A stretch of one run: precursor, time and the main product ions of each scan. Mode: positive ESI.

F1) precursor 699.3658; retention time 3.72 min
415.219 = 100%
284.123 = 37%
416.220 = 28%
244.128 = 25%
318.164 = 10%
229.151 = 9%
259.097 = 9%
186.125 = 8%
217.113 = 7%
414.230 = 7%

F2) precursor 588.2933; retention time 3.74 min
263.138 = 100%
264.144 = 19%
378.204 = 17%
279.134 = 13%
129.098 = 11%
200.138 = 10%
136.075 = 10%
197.127 = 10%
215.141 = 9%
169.131 = 9%

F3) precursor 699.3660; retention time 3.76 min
415.217 = 100%
284.123 = 28%
416.222 = 19%
243.132 = 5%
285.126 = 5%
514.284 = 4%
397.204 = 4%
155.081 = 4%
417.220 = 3%
699.366 = 3%

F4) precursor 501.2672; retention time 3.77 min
215.137 = 100%
136.074 = 33%
272.162 = 32%
155.079 = 31%
292.127 = 28%
197.127 = 20%
421.165 = 15%
169.133 = 14%
258.106 = 11%
216.141 = 10%

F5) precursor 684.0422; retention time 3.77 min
217.115 = 100%
185.163 = 20%
213.154 = 13%
244.129 = 7%
218.115 = 7%
318.162 = 7%
327.207 = 6%
328.202 = 6%
247.122 = 5%
243.137 = 5%

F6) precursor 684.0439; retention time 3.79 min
217.117 = 100%
185.164 = 17%
213.160 = 14%
218.116 = 10%
327.202 = 8%
318.161 = 8%
199.105 = 7%
243.167 = 5%
300.154 = 4%
212.101 = 3%

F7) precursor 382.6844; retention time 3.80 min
188.068 = 100%
146.059 = 58%
144.081 = 35%
183.147 = 28%
185.097 = 16%
189.071 = 15%
130.066 = 14%
332.129 = 14%
269.130 = 13%
148.046 = 12%

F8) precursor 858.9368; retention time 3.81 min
647.248 = 100%
858.938 = 53%
648.250 = 34%
391.231 = 21%
348.134 = 19%
475.215 = 15%
292.159 = 14%
649.260 = 13%
746.324 = 12%
857.377 = 11%

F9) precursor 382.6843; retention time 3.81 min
188.068 = 100%
146.057 = 22%
159.091 = 21%
130.060 = 13%
332.122 = 13%
183.153 = 12%
205.091 = 12%
144.078 = 11%
294.175 = 10%
132.080 = 10%

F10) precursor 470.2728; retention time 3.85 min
229.153 = 100%
155.079 = 15%
230.154 = 10%
410.250 = 10%
467.271 = 7%
127.084 = 6%
393.221 = 5%
120.079 = 5%
201.121 = 4%
183.149 = 4%

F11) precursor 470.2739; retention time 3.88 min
229.152 = 100%
230.157 = 16%
155.080 = 10%
410.247 = 9%
129.103 = 8%
254.150 = 7%
467.280 = 7%
393.228 = 7%
183.108 = 6%
201.121 = 6%

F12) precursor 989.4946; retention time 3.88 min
440.251 = 100%
989.505 = 37%
441.255 = 21%
229.152 = 20%
212.107 = 16%
761.352 = 10%
437.172 = 7%
553.334 = 7%
550.265 = 6%
647.310 = 5%

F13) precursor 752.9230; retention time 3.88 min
751.364 = 100%
215.139 = 61%
653.364 = 58%
489.228 = 41%
635.348 = 24%
263.139 = 22%
654.341 = 20%
244.130 = 17%
132.103 = 14%
453.257 = 12%

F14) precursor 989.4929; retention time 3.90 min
440.249 = 100%
989.496 = 28%
441.250 = 20%
229.151 = 19%
550.245 = 12%
761.345 = 8%
442.254 = 7%
212.101 = 7%
437.164 = 5%
551.255 = 5%

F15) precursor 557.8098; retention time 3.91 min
215.136 = 100%
272.159 = 38%
155.080 = 23%
197.125 = 19%
136.073 = 19%
258.105 = 16%
249.156 = 15%
243.132 = 15%
415.213 = 14%
216.141 = 13%

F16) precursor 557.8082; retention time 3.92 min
215.138 = 100%
272.158 = 59%
155.080 = 35%
249.155 = 17%
197.126 = 17%
136.075 = 16%
169.131 = 13%
405.217 = 12%
258.103 = 11%
534.256 = 11%

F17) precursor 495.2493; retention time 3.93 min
207.111 = 100%
229.152 = 86%
212.101 = 36%
235.104 = 31%
437.161 = 16%
120.078 = 13%
208.119 = 10%
440.247 = 10%
195.073 = 8%
184.107 = 8%

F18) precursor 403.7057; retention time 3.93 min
245.114 = 100%
120.079 = 74%
247.143 = 51%
219.147 = 37%
217.132 = 36%
169.100 = 30%
141.102 = 15%
220.148 = 12%
222.131 = 11%
318.180 = 10%

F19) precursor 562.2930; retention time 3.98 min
263.138 = 100%
264.137 = 19%
120.078 = 15%
536.276 = 11%
169.146 = 11%
217.126 = 10%
226.155 = 9%
326.168 = 9%
341.185 = 8%
373.226 = 7%

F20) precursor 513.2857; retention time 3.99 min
245.111 = 100%
171.149 = 39%
455.263 = 19%
342.184 = 14%
199.143 = 13%
246.117 = 12%
120.075 = 9%
199.105 = 7%
217.131 = 6%
84.043 = 6%

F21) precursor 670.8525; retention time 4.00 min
358.197 = 100%
300.193 = 64%
201.122 = 39%
227.100 = 36%
359.202 = 31%
634.334 = 31%
136.073 = 22%
668.331 = 18%
301.195 = 16%
463.255 = 14%

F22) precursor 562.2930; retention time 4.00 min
263.136 = 100%
217.130 = 22%
231.101 = 11%
211.138 = 11%
213.123 = 11%
245.116 = 11%
129.100 = 10%
213.090 = 10%
255.149 = 10%
230.113 = 9%

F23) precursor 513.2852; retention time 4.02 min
245.113 = 100%
171.148 = 20%
455.264 = 13%
199.144 = 11%
342.180 = 9%
246.119 = 9%
120.080 = 7%
227.104 = 6%
427.269 = 6%
456.267 = 5%

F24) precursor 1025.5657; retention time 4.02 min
1025.558 = 100%
827.421 = 59%
781.451 = 39%
828.442 = 33%
584.318 = 19%
782.473 = 16%
245.115 = 16%
653.398 = 16%
583.329 = 14%
342.177 = 10%

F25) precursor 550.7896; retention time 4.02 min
230.111 = 100%
337.221 = 28%
136.075 = 25%
235.140 = 20%
365.214 = 18%
231.109 = 12%
213.077 = 9%
261.119 = 8%
252.133 = 8%
264.138 = 8%

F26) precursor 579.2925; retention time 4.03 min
229.155 = 100%
263.138 = 33%
279.133 = 26%
212.104 = 13%
120.081 = 12%
197.126 = 12%
244.128 = 11%
334.172 = 9%
185.123 = 9%
281.136 = 8%

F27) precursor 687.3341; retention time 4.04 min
229.153 = 100%
440.247 = 36%
213.122 = 14%
212.099 = 12%
288.120 = 12%
230.156 = 11%
217.081 = 10%
343.195 = 6%
647.300 = 5%
441.254 = 5%

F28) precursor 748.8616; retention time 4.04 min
263.139 = 100%
277.085 = 28%
196.060 = 12%
264.146 = 12%
213.122 = 11%
259.076 = 9%
392.185 = 8%
245.131 = 6%
196.082 = 4%
166.085 = 4%

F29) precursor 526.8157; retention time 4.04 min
229.152 = 100%
187.106 = 37%
230.156 = 13%
171.148 = 8%
215.103 = 7%
251.146 = 6%
478.277 = 5%
526.813 = 5%
86.098 = 5%
188.106 = 5%

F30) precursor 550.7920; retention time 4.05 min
230.112 = 100%
365.216 = 18%
136.078 = 13%
231.117 = 13%
213.087 = 12%
337.214 = 10%
183.150 = 10%
263.138 = 8%
235.147 = 7%
217.133 = 7%

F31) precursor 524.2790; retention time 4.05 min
229.153 = 100%
187.107 = 33%
230.156 = 12%
215.097 = 7%
171.148 = 5%
441.761 = 5%
110.070 = 5%
142.085 = 5%
171.110 = 4%
478.268 = 4%

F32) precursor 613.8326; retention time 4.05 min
201.122 = 100%
300.192 = 79%
173.125 = 34%
520.291 = 30%
263.139 = 18%
217.130 = 15%
136.074 = 14%
245.126 = 10%
365.218 = 9%
235.146 = 9%

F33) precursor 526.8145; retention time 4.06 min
229.154 = 100%
230.158 = 16%
187.107 = 16%
171.112 = 4%
441.768 = 4%
183.147 = 4%
523.332 = 3%
86.095 = 3%
169.135 = 3%
215.099 = 2%

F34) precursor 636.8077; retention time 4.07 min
229.153 = 100%
440.250 = 27%
230.155 = 17%
212.101 = 13%
441.254 = 8%
185.093 = 4%
534.223 = 4%
500.212 = 4%
187.069 = 4%
159.074 = 4%

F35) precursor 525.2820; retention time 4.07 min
229.153 = 100%
230.155 = 11%
187.104 = 9%
441.764 = 6%
171.112 = 4%
523.334 = 3%
410.250 = 2%
442.264 = 2%
183.148 = 2%

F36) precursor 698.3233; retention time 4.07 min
229.152 = 100%
440.251 = 29%
288.114 = 24%
217.081 = 20%
230.154 = 11%
256.131 = 9%
212.096 = 8%
441.257 = 7%
230.115 = 7%
263.141 = 7%

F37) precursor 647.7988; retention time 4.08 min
229.154 = 100%
440.254 = 11%
263.146 = 10%
555.271 = 9%
554.772 = 9%
462.241 = 9%
159.068 = 8%
314.148 = 7%
167.085 = 7%
212.103 = 7%

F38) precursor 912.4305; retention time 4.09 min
229.154 = 100%
440.251 = 98%
737.311 = 33%
441.254 = 23%
230.159 = 17%
287.136 = 15%
343.193 = 14%
738.329 = 12%
755.384 = 12%
551.247 = 12%

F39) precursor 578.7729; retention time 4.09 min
279.133 = 100%
280.134 = 19%
229.152 = 13%
136.074 = 10%
357.151 = 9%
185.160 = 8%
233.127 = 8%
229.089 = 6%
358.143 = 5%
230.154 = 5%

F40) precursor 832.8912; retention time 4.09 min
229.152 = 100%
440.247 = 89%
579.232 = 26%
441.247 = 21%
212.099 = 13%
230.153 = 12%
244.126 = 7%
358.192 = 6%
580.238 = 5%
755.389 = 5%

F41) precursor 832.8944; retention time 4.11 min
229.154 = 100%
440.251 = 89%
579.239 = 21%
441.255 = 20%
212.103 = 18%
230.156 = 14%
755.392 = 5%
580.248 = 5%
292.129 = 5%
231.166 = 5%

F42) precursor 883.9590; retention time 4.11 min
244.131 = 100%
300.193 = 81%
229.154 = 45%
463.259 = 41%
883.960 = 29%
173.131 = 23%
464.265 = 20%
245.129 = 19%
440.255 = 18%
301.189 = 15%

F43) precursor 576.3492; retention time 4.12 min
229.154 = 100%
185.163 = 50%
279.130 = 45%
213.160 = 29%
230.156 = 25%
270.181 = 9%
116.067 = 9%
280.127 = 8%
504.229 = 5%
185.089 = 5%

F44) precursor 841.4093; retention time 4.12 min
440.251 = 100%
229.156 = 93%
441.253 = 22%
230.160 = 22%
579.240 = 17%
212.099 = 17%
244.134 = 13%
343.198 = 12%
832.895 = 8%
508.210 = 8%

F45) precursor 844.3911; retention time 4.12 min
440.249 = 100%
229.154 = 97%
230.157 = 28%
441.249 = 21%
579.241 = 19%
212.100 = 19%
844.388 = 10%
755.399 = 9%
562.220 = 8%
292.126 = 8%

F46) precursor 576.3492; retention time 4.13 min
229.153 = 100%
185.163 = 70%
213.157 = 35%
279.131 = 13%
230.154 = 10%
186.168 = 7%
270.177 = 6%
214.160 = 5%
116.069 = 4%
576.344 = 4%

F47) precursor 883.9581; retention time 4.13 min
300.188 = 100%
244.128 = 79%
883.949 = 34%
463.249 = 33%
229.156 = 20%
201.122 = 18%
464.254 = 17%
435.256 = 12%
245.131 = 11%
560.301 = 11%

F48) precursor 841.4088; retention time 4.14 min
440.245 = 100%
229.152 = 74%
441.248 = 27%
755.395 = 17%
230.157 = 14%
212.098 = 12%
343.192 = 11%
264.135 = 11%
187.110 = 11%
579.237 = 11%

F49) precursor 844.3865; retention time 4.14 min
229.151 = 100%
440.246 = 90%
441.244 = 13%
579.235 = 13%
212.099 = 12%
341.182 = 12%
292.130 = 11%
562.219 = 8%
640.364 = 8%
244.129 = 8%

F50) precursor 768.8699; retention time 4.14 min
229.152 = 100%
440.243 = 38%
230.151 = 20%
527.269 = 18%
734.341 = 18%
244.131 = 17%
530.225 = 15%
136.076 = 15%
441.251 = 14%
263.141 = 14%

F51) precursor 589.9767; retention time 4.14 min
244.127 = 100%
201.120 = 79%
173.127 = 75%
245.128 = 39%
217.131 = 35%
279.133 = 26%
286.136 = 26%
300.189 = 22%
86.093 = 19%
227.104 = 19%

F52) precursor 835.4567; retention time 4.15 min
440.247 = 100%
229.153 = 96%
358.193 = 48%
441.249 = 27%
212.102 = 20%
230.154 = 15%
359.197 = 14%
579.244 = 13%
831.387 = 12%
832.387 = 11%

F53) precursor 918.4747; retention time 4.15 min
640.365 = 100%
440.251 = 36%
787.379 = 35%
229.151 = 32%
641.373 = 28%
410.196 = 24%
279.115 = 20%
243.169 = 16%
641.325 = 16%
205.123 = 15%

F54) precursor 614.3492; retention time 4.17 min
215.136 = 100%
272.160 = 48%
155.080 = 31%
385.235 = 20%
273.164 = 9%
216.140 = 9%
199.171 = 9%
209.088 = 7%
581.357 = 7%
268.170 = 6%

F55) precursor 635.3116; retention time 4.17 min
279.132 = 100%
280.134 = 16%
229.150 = 15%
215.134 = 13%
633.325 = 8%
245.122 = 8%
171.115 = 6%
187.109 = 6%
539.249 = 6%
617.313 = 5%

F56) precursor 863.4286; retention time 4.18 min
863.427 = 100%
548.268 = 49%
641.330 = 42%
326.169 = 41%
642.321 = 16%
473.239 = 14%
245.127 = 14%
227.100 = 14%
788.383 = 12%
542.265 = 12%

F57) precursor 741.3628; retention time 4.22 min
263.137 = 100%
261.087 = 18%
264.138 = 17%
233.094 = 14%
245.126 = 14%
217.128 = 10%
392.177 = 8%
374.166 = 7%
185.090 = 6%
166.085 = 6%

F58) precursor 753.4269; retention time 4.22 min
753.430 = 100%
229.152 = 49%
258.107 = 42%
624.879 = 36%
625.380 = 25%
437.202 = 23%
744.425 = 18%
567.313 = 18%
744.925 = 17%
230.112 = 15%

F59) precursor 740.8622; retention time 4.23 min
263.136 = 100%
264.139 = 16%
245.125 = 11%
217.131 = 9%
233.091 = 8%
261.085 = 6%
392.182 = 6%
166.082 = 5%
185.087 = 4%
740.851 = 4%

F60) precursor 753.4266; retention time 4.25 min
753.429 = 100%
624.877 = 38%
229.153 = 35%
625.377 = 27%
258.108 = 27%
744.425 = 20%
437.204 = 16%
744.922 = 16%
567.314 = 14%
454.230 = 8%

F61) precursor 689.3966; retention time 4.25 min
229.152 = 100%
689.397 = 17%
393.246 = 14%
326.168 = 14%
280.163 = 13%
439.254 = 11%
421.242 = 10%
478.263 = 10%
230.153 = 8%
496.272 = 7%

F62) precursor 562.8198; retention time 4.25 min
245.111 = 100%
199.142 = 60%
344.178 = 55%
171.149 = 45%
227.102 = 41%
199.105 = 19%
455.265 = 17%
342.181 = 16%
246.114 = 16%
326.169 = 11%

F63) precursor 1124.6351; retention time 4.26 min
1124.643 = 100%
827.415 = 25%
926.511 = 21%
781.459 = 15%
880.532 = 12%
782.463 = 12%
583.327 = 10%
881.525 = 8%
882.532 = 7%
584.343 = 6%

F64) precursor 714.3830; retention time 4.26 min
647.303 = 100%
322.141 = 82%
583.316 = 43%
175.106 = 39%
648.310 = 33%
199.145 = 33%
473.204 = 20%
584.318 = 19%
171.147 = 18%
653.400 = 17%

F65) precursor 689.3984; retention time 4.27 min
229.154 = 100%
393.250 = 22%
689.394 = 18%
280.165 = 17%
326.172 = 16%
308.161 = 13%
421.244 = 11%
439.256 = 11%
230.159 = 11%
478.261 = 10%

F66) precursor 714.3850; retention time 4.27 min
647.306 = 100%
322.144 = 59%
583.328 = 39%
175.106 = 37%
199.142 = 28%
648.305 = 28%
171.145 = 17%
649.310 = 12%
653.402 = 12%
421.224 = 11%

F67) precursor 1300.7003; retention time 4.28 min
594.321 = 100%
838.437 = 21%
595.323 = 20%
1296.963 = 14%
1230.644 = 14%
1195.242 = 13%
292.110 = 13%
337.216 = 12%
984.438 = 12%
1256.627 = 12%

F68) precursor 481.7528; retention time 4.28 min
120.080 = 100%
227.100 = 46%
223.104 = 46%
326.169 = 33%
245.127 = 26%
217.133 = 25%
471.224 = 20%
327.172 = 10%
199.106 = 9%
268.162 = 8%

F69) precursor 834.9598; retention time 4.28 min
834.967 = 100%
229.154 = 96%
421.170 = 57%
292.128 = 34%
730.378 = 20%
562.209 = 17%
530.294 = 13%
440.244 = 12%
731.380 = 12%
617.306 = 11%

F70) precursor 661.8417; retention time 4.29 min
230.113 = 100%
201.122 = 49%
300.192 = 38%
231.115 = 17%
173.129 = 16%
594.327 = 15%
263.143 = 15%
463.261 = 13%
229.159 = 10%
213.089 = 8%

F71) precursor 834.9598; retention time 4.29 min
834.960 = 100%
229.155 = 36%
421.171 = 33%
292.128 = 23%
730.374 = 11%
422.175 = 8%
624.881 = 7%
562.212 = 6%
731.372 = 5%
617.288 = 5%

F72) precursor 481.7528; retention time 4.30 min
120.079 = 100%
227.101 = 50%
223.105 = 49%
326.168 = 42%
245.128 = 25%
471.219 = 24%
217.130 = 20%
143.116 = 17%
199.106 = 12%
171.110 = 11%

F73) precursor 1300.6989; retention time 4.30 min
1300.699 = 100%
594.330 = 27%
838.455 = 8%
1298.390 = 7%
609.324 = 6%
595.307 = 5%
1216.286 = 5%
846.443 = 5%
1286.528 = 5%
1073.584 = 4%

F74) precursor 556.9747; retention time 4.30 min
229.153 = 100%
292.127 = 33%
136.074 = 32%
181.097 = 22%
421.168 = 17%
197.126 = 14%
230.155 = 13%
169.130 = 7%
258.106 = 7%
422.174 = 6%

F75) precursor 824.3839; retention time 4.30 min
229.154 = 100%
440.251 = 85%
562.218 = 66%
360.194 = 63%
491.172 = 61%
300.194 = 24%
245.126 = 18%
563.218 = 17%
244.126 = 17%
361.191 = 14%

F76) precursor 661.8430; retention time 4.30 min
245.114 = 100%
230.113 = 85%
201.122 = 51%
300.186 = 36%
231.114 = 27%
173.128 = 24%
594.331 = 19%
246.111 = 17%
583.337 = 13%
464.263 = 11%

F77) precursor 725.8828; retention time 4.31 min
245.113 = 100%
624.370 = 25%
246.123 = 20%
583.321 = 15%
626.803 = 12%
606.358 = 11%
648.313 = 10%
625.372 = 9%
199.139 = 9%
653.406 = 8%

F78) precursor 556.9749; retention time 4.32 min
229.153 = 100%
292.128 = 39%
136.075 = 29%
181.095 = 20%
421.167 = 13%
230.155 = 12%
275.101 = 12%
197.127 = 8%
293.132 = 8%
169.135 = 8%

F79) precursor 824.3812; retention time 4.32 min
562.209 = 100%
440.244 = 90%
229.154 = 83%
491.174 = 79%
244.125 = 59%
360.186 = 53%
245.127 = 35%
563.221 = 30%
376.142 = 25%
288.115 = 22%

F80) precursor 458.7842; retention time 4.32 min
229.152 = 100%
365.189 = 50%
347.182 = 22%
230.154 = 15%
110.069 = 13%
251.146 = 11%
366.190 = 11%
337.194 = 8%
450.278 = 8%
348.171 = 8%

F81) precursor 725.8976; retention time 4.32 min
245.115 = 100%
624.381 = 27%
525.306 = 13%
583.333 = 11%
625.364 = 10%
197.128 = 8%
246.114 = 8%
296.199 = 7%
242.142 = 7%
647.309 = 6%

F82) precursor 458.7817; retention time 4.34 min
229.152 = 100%
365.191 = 51%
110.069 = 19%
223.152 = 14%
347.179 = 13%
251.148 = 12%
230.155 = 12%
366.191 = 10%
348.168 = 6%
183.147 = 6%

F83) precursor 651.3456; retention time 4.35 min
231.096 = 100%
300.189 = 25%
230.111 = 15%
365.221 = 15%
244.126 = 14%
463.253 = 13%
232.099 = 13%
201.124 = 11%
595.302 = 9%
560.297 = 9%

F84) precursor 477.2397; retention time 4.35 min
245.112 = 100%
295.140 = 29%
120.080 = 24%
267.147 = 18%
394.208 = 12%
316.171 = 11%
392.196 = 11%
395.209 = 10%
132.103 = 9%
229.157 = 8%

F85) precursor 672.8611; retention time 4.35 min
245.113 = 100%
397.241 = 26%
199.105 = 20%
298.177 = 19%
171.109 = 18%
496.314 = 16%
229.151 = 14%
323.168 = 13%
395.254 = 13%
392.193 = 12%

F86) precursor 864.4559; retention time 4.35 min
244.128 = 100%
656.327 = 13%
245.131 = 12%
357.213 = 9%
463.257 = 7%
300.191 = 6%
707.375 = 5%
657.331 = 4%
609.344 = 3%
708.379 = 2%

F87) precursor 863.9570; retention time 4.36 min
244.127 = 100%
656.321 = 16%
245.131 = 10%
463.255 = 8%
300.189 = 7%
707.374 = 7%
357.213 = 6%
657.322 = 6%
708.378 = 4%
464.254 = 2%

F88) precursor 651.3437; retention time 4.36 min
231.096 = 100%
300.189 = 20%
201.122 = 14%
232.098 = 13%
365.214 = 12%
230.109 = 11%
463.254 = 10%
337.226 = 8%
609.333 = 7%
595.310 = 6%

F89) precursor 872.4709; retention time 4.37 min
244.127 = 100%
656.326 = 15%
463.257 = 11%
245.132 = 10%
357.212 = 8%
300.193 = 6%
707.383 = 5%
229.154 = 5%
657.332 = 4%
201.121 = 4%

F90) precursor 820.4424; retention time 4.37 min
244.126 = 100%
656.315 = 23%
245.131 = 22%
360.189 = 8%
620.341 = 8%
229.151 = 8%
408.198 = 6%
246.133 = 6%
640.343 = 5%
217.128 = 5%

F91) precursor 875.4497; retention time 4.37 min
244.127 = 100%
245.130 = 14%
656.319 = 13%
300.190 = 10%
463.249 = 9%
875.440 = 5%
246.129 = 4%
707.379 = 4%
657.337 = 4%
357.211 = 4%

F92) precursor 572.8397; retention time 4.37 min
229.154 = 100%
244.128 = 54%
173.127 = 20%
201.122 = 13%
230.158 = 12%
245.124 = 10%
183.147 = 9%
300.192 = 8%
463.257 = 8%
251.146 = 7%

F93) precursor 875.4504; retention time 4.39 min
244.126 = 100%
245.127 = 16%
463.253 = 10%
300.190 = 10%
656.320 = 9%
357.210 = 7%
875.460 = 6%
707.368 = 5%
201.120 = 4%
657.326 = 3%

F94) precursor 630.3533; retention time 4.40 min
229.154 = 100%
187.107 = 16%
230.157 = 11%
249.127 = 10%
227.101 = 8%
583.322 = 8%
215.104 = 6%
150.058 = 6%
199.145 = 5%
199.107 = 4%

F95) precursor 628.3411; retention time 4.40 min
229.153 = 100%
187.106 = 17%
227.099 = 13%
150.056 = 13%
249.124 = 9%
475.221 = 8%
230.155 = 8%
583.325 = 6%
326.169 = 6%
171.144 = 6%

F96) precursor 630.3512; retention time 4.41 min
229.152 = 100%
187.106 = 12%
230.157 = 12%
215.101 = 6%
150.057 = 3%
571.271 = 2%
583.318 = 2%
231.158 = 2%
227.103 = 2%
249.124 = 2%

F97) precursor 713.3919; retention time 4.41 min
640.361 = 100%
392.194 = 37%
641.361 = 36%
231.169 = 32%
639.347 = 30%
187.107 = 24%
323.166 = 23%
508.310 = 19%
159.111 = 17%
491.262 = 16%

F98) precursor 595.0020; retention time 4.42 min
229.153 = 100%
593.326 = 53%
249.160 = 30%
343.167 = 29%
592.330 = 21%
120.078 = 15%
277.157 = 12%
469.254 = 12%
344.165 = 11%
197.128 = 10%

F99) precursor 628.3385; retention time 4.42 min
229.153 = 100%
187.107 = 14%
230.156 = 13%
215.101 = 7%
227.101 = 2%
150.057 = 2%
475.220 = 2%

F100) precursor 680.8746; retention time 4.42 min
229.151 = 100%
230.155 = 13%
217.080 = 12%
231.151 = 4%
342.233 = 4%
288.151 = 4%
445.185 = 3%
189.090 = 3%
203.105 = 3%
316.144 = 2%

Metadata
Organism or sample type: Mus musculus
MS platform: maXis
Study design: Fecal cultures were incubated with microbially conjugated bile acids (amino acid conjugates of Gly, Ile, Leu, Phe, Tyr) at three concentrations. Blanks, extraction blanks, no-sample wells and unexposed fecal samples serve as controls.
Preparation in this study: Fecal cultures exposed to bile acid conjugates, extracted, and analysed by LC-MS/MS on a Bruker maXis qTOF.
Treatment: Ile-conjugated bile acid
Method: LC-MS maXis
Material: fecal culture
Dose: 50 uM
Project: Fecul Cultures with Microbially Conjugated Bile Acids
Tags: Bile acid
MassIVE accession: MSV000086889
